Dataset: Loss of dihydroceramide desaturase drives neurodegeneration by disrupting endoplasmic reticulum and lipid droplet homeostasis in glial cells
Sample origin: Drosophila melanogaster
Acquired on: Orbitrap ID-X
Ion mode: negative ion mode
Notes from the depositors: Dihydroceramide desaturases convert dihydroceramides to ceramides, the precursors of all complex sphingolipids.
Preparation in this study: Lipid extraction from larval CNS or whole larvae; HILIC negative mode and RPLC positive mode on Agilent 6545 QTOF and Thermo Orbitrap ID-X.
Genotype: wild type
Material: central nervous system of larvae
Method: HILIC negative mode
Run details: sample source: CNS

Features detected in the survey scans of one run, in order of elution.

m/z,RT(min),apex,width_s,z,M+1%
643.960,7.19,1.9e3,8,-,-
356.999,7.22,1.6e4,10,-,-
283.259,7.22,6.3e3,52,-,-
109.041,7.22,4.7e3,15,-,-
76.970,7.22,4.4e3,17,-,-
170.997,7.22,4.4e3,21,-,-
138.031,7.22,4.0e3,11,-,-
133.040,7.22,3.9e3,28,-,-
135.945,7.22,3.3e3,15,-,-
85.029,7.22,3.3e3,15,-,-
136.040,7.22,2.9e3,40,-,-
142.041,7.22,2.8e3,23,-,-
112.040,7.22,2.7e3,23,-,-
180.952,7.22,2.6e3,23,-,-
311.169,7.22,2.2e3,40,-,-
85.004,7.22,2.2e3,31,-,-
143.108,7.22,2.2e3,21,-,-
545.982,7.22,1.9e3,10,-,-
171.031,7.22,1.8e3,29,-,-
115.076,7.22,1.8e3,65,-,-
116.035,7.26,2.3e4,17,-,-
254.914,7.26,1.1e4,27,-,-
130.051,7.26,4.9e3,21,-,-
116.034,7.26,4.9e3,21,-,-
87.045,7.26,2.9e3,21,-,-
314.880,7.26,2.8e3,23,-,-
115.040,7.26,2.6e3,13,-,-
100.040,7.26,2.4e3,28,-,-
90.971,7.26,2.3e3,11,-,-
163.025,7.26,1.8e3,38,-,-
97.041,7.29,2.3e4,8,-,-
174.947,7.29,8.2e3,21,-,-
216.929,7.29,7.5e3,65,-,-
99.926,7.29,3.0e3,15,-,-
103.015,7.29,2.5e3,17,-,-
503.164,7.29,1.8e3,17,-,-
98.025,7.32,2.3e4,11,-,-
98.024,7.32,5.4e3,38,-,-
173.493,7.32,4.4e3,17,-,-
102.020,7.32,4.3e3,36,-,-
141.030,7.32,3.7e3,10,-,-
174.041,7.32,3.4e3,48,-,-
86.025,7.32,3.0e3,19,-,-
159.965,7.32,2.5e3,23,-,-
136.962,7.32,2.3e3,13,-,-
117.928,7.32,1.9e3,15,-,-
135.045,7.35,7.3e3,17,-,-
107.025,7.35,5.1e3,31,-,-
155.046,7.35,3.3e3,34,-,-
130.931,7.35,3.2e3,8,-,-
356.862,7.35,1.8e3,29,-,-
289.033,7.38,1.9e4,11,-,-
255.229,7.38,1.2e4,29,-,-
132.020,7.38,5.1e3,32,-,-
142.051,7.38,4.9e3,34,-,-
137.035,7.38,4.3e3,25,-,-
378.982,7.38,3.3e3,10,-,-
139.051,7.38,3.3e3,42,-,-
162.982,7.38,3.3e3,48,-,-
105.046,7.38,3.0e3,61,-,-
234.914,7.38,2.8e3,27,-,-
143.035,7.38,2.6e3,27,-,-
252.924,7.38,2.6e3,25,-,-
100.040,7.38,2.6e3,15,-,-
122.036,7.38,2.5e3,23,-,-
98.967,7.38,2.5e3,40,-,-
132.030,7.38,2.5e3,11,-,-
107.050,7.38,2.3e3,29,-,-
283.257,7.38,2.1e3,52,-,-
117.046,7.38,2.1e3,25,-,-
269.249,7.38,2.0e3,53,-,-
134.036,7.38,2.0e3,48,-,-
125.035,7.42,4.4e3,19,-,-
133.041,7.42,3.8e3,8,-,-
158.036,7.42,3.4e3,57,-,-
154.026,7.42,3.3e3,31,-,-
81.046,7.42,2.5e3,10,-,-
132.056,7.42,2.4e3,19,-,-
157.087,7.42,2.3e3,33,-,-
159.965,7.42,2.2e3,19,-,-
156.057,7.42,2.1e3,59,-,-
122.025,7.42,2.1e3,44,-,-
387.010,7.42,2.0e3,11,-,-
135.056,7.42,2.0e3,34,-,-
162.067,7.42,1.9e3,36,-,-
116.928,7.45,2.5e4,15,-,-
221.060,7.45,8.2e3,10,-,-
175.036,7.45,5.3e3,11,-,-
116.927,7.45,3.9e3,15,-,-
266.088,7.45,2.4e3,11,-,-
134.047,7.48,1.3e4,15,-,-
68.014,7.48,1.1e4,34,-,-
109.041,7.48,4.8e3,21,-,-
141.030,7.48,4.3e3,13,-,-
173.008,7.48,4.0e3,8,-,-
110.025,7.48,3.6e3,23,-,-
120.057,7.48,3.4e3,17,-,-
130.931,7.48,3.4e3,29,-,-
142.041,7.48,3.4e3,40,-,-
336.888,7.48,2.8e3,29,-,-
136.962,7.48,2.1e3,33,-,-
199.170,7.48,2.1e3,19,-,-
194.906,7.51,1.8e4,31,-,-
99.926,7.51,7.8e3,36,-,-
76.970,7.51,5.5e3,23,-,-
157.123,7.51,5.0e3,21,-,-
138.031,7.51,4.6e3,15,-,-
85.029,7.51,3.6e3,8,-,-
117.929,7.51,3.5e3,17,-,-
172.958,7.51,3.2e3,17,-,-
112.004,7.51,3.0e3,21,-,-
143.108,7.51,2.4e3,17,-,-
325.184,7.51,2.2e3,38,-,-
127.015,7.51,1.9e3,21,-,-
276.895,7.51,1.9e3,34,-,-
74.025,7.54,2.3e4,32,-,-
156.946,7.54,9.8e3,55,-,-
174.947,7.54,6.1e3,13,-,-
117.019,7.54,4.5e3,42,-,-
282.020,7.54,3.6e3,10,-,-
93.035,7.54,3.5e3,36,-,-
108.020,7.54,3.3e3,42,-,-
587.029,7.54,3.2e3,8,-,-
112.040,7.54,3.2e3,21,-,-
124.040,7.54,3.1e3,36,-,-
195.906,7.54,2.2e3,23,-,-
144.066,7.54,2.2e3,31,-,-
156.041,7.54,2.2e3,23,-,-
272.883,7.54,2.2e3,23,-,-
129.030,7.54,2.1e3,21,-,-
101.061,7.54,2.1e3,10,-,-
194.903,7.54,2.0e3,29,-,-
158.944,7.54,2.0e3,13,-,-
238.911,7.54,1.9e3,29,-,-
96.960,7.57,2.1e4,8,-,-
173.009,7.57,1.2e4,8,-,-
160.025,7.57,1.1e4,46,-,-
157.052,7.57,1.1e4,17,-,-
147.030,7.57,6.8e3,44,-,-
184.001,7.57,6.6e3,6,-,-
129.019,7.57,5.4e3,17,-,-
90.971,7.57,3.1e3,17,-,-
81.046,7.57,2.7e3,21,-,-
94.030,7.57,2.7e3,29,-,-
153.030,7.57,2.4e3,50,-,-
135.056,7.57,2.2e3,50,-,-
187.097,7.57,2.2e3,59,-,-
158.047,7.57,2.1e3,27,-,-
151.051,7.57,2.0e3,33,-,-
106.041,7.61,4.3e3,23,-,-
133.041,7.61,4.0e3,33,-,-
87.045,7.61,3.6e3,19,-,-
155.046,7.61,3.0e3,8,-,-
144.057,7.61,2.8e3,53,-,-
150.056,7.61,2.2e3,25,-,-
199.170,7.61,1.9e3,8,-,-
114.056,7.64,7.9e3,312,-,-
130.041,7.64,5.6e3,97,-,-
159.031,7.64,5.6e3,38,-,-
144.975,7.64,4.8e3,29,-,-
235.954,7.64,4.0e3,19,-,-
181.052,7.64,3.4e3,38,-,-
111.056,7.64,3.3e3,34,-,-
116.934,7.64,3.3e3,29,-,-
148.051,7.64,3.1e3,80,-,-
100.040,7.64,2.9e3,12,-,-
158.944,7.64,2.6e3,25,-,-
122.907,7.64,2.5e3,33,-,-
217.021,7.64,2.1e3,40,-,-
104.035,7.64,2.1e3,21,-,-
129.030,7.64,2.0e3,10,-,-
255.229,7.67,1.2e4,31,-,-
172.958,7.67,4.8e3,17,-,-
138.970,7.67,4.4e3,8,-,-
123.946,7.67,4.0e3,17,-,-
194.937,7.67,3.5e3,10,-,-
123.056,7.67,3.0e3,34,-,-
269.066,7.67,2.8e3,12,-,-
232.925,7.67,1.9e3,12,-,-
259.017,7.70,2.1e4,8,-,-
259.015,7.70,4.9e3,13,-,-
88.987,7.70,3.6e3,15,-,-
98.956,7.70,3.4e3,12,-,-
96.959,7.73,2.2e4,13,-,-
138.971,7.73,5.2e3,8,-,-
137.036,7.73,3.7e3,25,-,-
199.001,7.73,3.2e3,8,-,-
170.997,7.73,2.9e3,11,-,-
476.960,7.73,2.2e3,10,-,-
137.940,7.73,2.0e3,25,-,-
357.000,7.77,1.3e4,10,-,-
519.053,7.77,1.1e4,8,-,-
356.990,7.77,8.3e3,10,-,-
378.981,7.77,6.4e3,11,-,-
107.934,7.77,3.8e3,23,-,-
378.972,7.77,2.2e3,11,-,-
174.937,7.77,2.2e3,12,-,-
122.036,7.77,2.1e3,13,-,-
97.040,7.80,5.6e3,34,-,-
135.945,7.80,5.6e3,34,-,-
